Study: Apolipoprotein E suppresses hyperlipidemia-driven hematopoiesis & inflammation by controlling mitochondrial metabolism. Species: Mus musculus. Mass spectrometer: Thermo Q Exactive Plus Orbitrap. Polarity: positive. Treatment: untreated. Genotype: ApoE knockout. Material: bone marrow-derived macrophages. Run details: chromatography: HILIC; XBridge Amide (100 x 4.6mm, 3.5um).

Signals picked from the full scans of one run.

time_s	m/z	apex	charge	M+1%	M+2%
234	646.519	6.4e5	-	-	-
234	352.132	5.4e5	-	-	-
234	645.207	5.3e5	-	-	-
234	160.043	4.6e5	-	-	-
234	230.248	4.6e5	-	-	-
234	646.408	4.5e5	3	86	-
234	400.342	4.0e5	-	-	-
234	288.217	3.8e5	-	-	-
234	482.325	3.8e5	-	-	-
234	438.298	3.8e5	-	-	-
234	274.201	3.6e5	-	-	-
234	636.302	3.4e5	-	-	-
234	660.972	3.4e5	-	-	-
234	689.332	3.3e5	-	-	-
234	672.024	3.1e5	-	-	-
234	680.728	2.9e5	-	-	-
234	272.186	2.9e5	-	-	-
234	640.704	2.9e5	2	97	-
234	476.307	2.7e5	-	-	-
234	287.222	2.5e5	-	-	-
234	520.333	2.1e5	-	-	-
234	646.853	1.7e5	-	-	-
234	324.243	1.7e5	-	-	-
234	724.560	1.6e5	-	-	-
234	176.071	1.5e5	-	-	-
234	316.212	1.5e5	-	-	-
234	318.191	1.3e5	-	-	-
235	309.127	5.9e5	-	-	-
235	453.210	3.4e5	-	-	-
235	497.236	3.2e5	-	-	-
235	541.262	2.6e5	-	-	-
235	623.394	2.1e5	-	-	-
237	260.222	1.2e5	-	-	-
239	237.979	7.2e4	-	-	-
241	222.055	9.2e5	1	8	-
241	136.940	2.5e5	-	-	-
241	120.966	2.5e5	-	-	-
241	241.049	2.4e5	-	-	-
241	225.072	1.0e5	-	-	-
242	146.019	8.2e4	-	-	-
